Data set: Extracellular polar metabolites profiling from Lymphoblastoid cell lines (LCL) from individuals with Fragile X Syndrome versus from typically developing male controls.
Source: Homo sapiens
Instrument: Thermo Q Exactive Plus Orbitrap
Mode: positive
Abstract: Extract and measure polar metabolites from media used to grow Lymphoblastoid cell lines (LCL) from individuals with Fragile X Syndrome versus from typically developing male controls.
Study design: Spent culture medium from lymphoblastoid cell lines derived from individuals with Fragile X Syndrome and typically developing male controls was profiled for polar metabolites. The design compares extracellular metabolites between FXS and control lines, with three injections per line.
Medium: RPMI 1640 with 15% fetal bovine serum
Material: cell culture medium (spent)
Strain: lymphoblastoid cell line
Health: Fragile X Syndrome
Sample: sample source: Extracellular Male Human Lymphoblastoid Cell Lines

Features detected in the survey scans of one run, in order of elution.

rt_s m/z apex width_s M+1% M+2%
124 297.242 4.6e4 14 - -
124 706.537 4.5e4 7 - -
124 147.080 4.5e4 12 - -
124 490.374 4.4e4 6 - -
124 404.206 3.8e4 6 - -
124 156.158 3.3e4 85 - -
126 432.237 2.2e5 9 26 -
126 228.232 1.7e5 10 - -
126 387.180 1.2e5 9 - -
126 448.327 1.1e5 12 - -
126 111.081 5.6e4 17 - -
126 400.305 5.2e4 16 - -
126 414.215 4.0e4 10 - -
126 291.253 3.5e4 9 - -
127 258.242 3.6e5 7 - -
127 701.558 1.6e5 12 41 -
127 101.060 8.1e4 43 - -
127 269.211 7.5e4 13 - -
127 123.117 6.8e4 14 - -
127 675.542 6.2e4 6 - -
127 209.153 5.5e4 16 - -
127 195.138 4.9e4 13 - -
129 467.136 3.9e5 7 - -
129 578.151 3.0e5 7 - -
129 520.508 2.7e5 13 41 -
129 183.078 2.6e5 9 - -
129 315.133 2.2e5 9 - -
129 139.135 1.3e5 7 - -
129 225.196 7.2e4 7 - -
129 255.159 6.4e4 7 - -
129 211.133 5.3e4 9 - -
129 277.079 5.3e4 6 - -
129 251.200 4.7e4 6 - -
129 422.274 4.4e4 12 - -
129 89.108 3.9e4 14 - -
130 174.131 4.1e5 7 - -
130 228.196 4.0e5 12 14 -
130 469.131 2.1e5 6 - -
130 512.194 1.9e5 6 - -
130 332.279 1.8e5 12 - -
130 309.227 1.5e5 10 - -
130 98.984 1.5e5 12 - -
130 192.138 1.4e5 13 - -
130 95.086 1.0e5 27 - -
130 518.492 9.3e4 13 - -
130 300.216 9.3e4 10 - -
130 109.101 7.9e4 35 - -
130 116.053 7.7e4 16 - -
130 193.159 7.2e4 9 - -
130 140.143 5.6e4 7 - -
132 464.282 3.9e5 10 34 -
132 517.330 1.9e5 7 - -
132 219.123 1.9e5 7 - -
132 284.206 1.7e5 10 - -
132 482.293 1.3e5 10 - -
132 87.044 8.4e4 12 - -
132 545.361 8.3e4 7 - -
132 156.042 8.0e4 10 - -
132 376.305 7.7e4 10 - -
132 393.239 7.7e4 9 - -
132 103.076 7.2e4 20 - -
132 115.075 6.8e4 13 - -
132 121.101 6.2e4 30 - -
132 438.269 5.9e4 9 - -
132 184.169 5.8e4 33 - -
132 185.201 5.4e4 26 - -
132 157.097 4.7e4 9 - -
132 315.328 4.4e4 14 - -
132 130.154 4.3e4 20 - -
133 714.261 3.6e5 13 44 14
133 190.126 3.3e5 11 - -
133 373.061 2.7e5 7 - -
133 352.132 2.3e5 7 - -
133 500.304 2.1e5 9 - -
133 291.116 2.0e5 10 - -
133 546.352 1.7e5 9 - -
133 295.176 1.6e5 7 - -
133 142.032 1.6e5 7 - -
133 95.040 1.3e5 6 - -
133 386.274 1.2e5 10 - -
133 214.180 8.9e4 19 - -
133 97.065 7.7e4 23 - -
133 243.206 7.7e4 11 - -
133 129.139 6.0e4 22 - -
133 295.211 6.0e4 7 - -
134 522.355 4.3e5 10 23 -
134 494.141 4.2e5 10 24 -
134 422.173 3.2e5 7 - -
134 691.186 2.5e5 7 - -
134 189.069 2.4e5 7 - -
134 251.185 2.2e5 9 - -
134 426.269 1.8e5 7 - -
134 510.355 1.7e5 9 33 -
134 123.081 1.7e5 19 - -
134 161.042 1.6e5 7 - -
134 379.069 1.4e5 9 - -
134 538.163 1.2e5 9 - -
134 408.194 1.2e5 6 - -
134 165.102 1.0e5 14 - -
134 208.108 9.9e4 9 - -
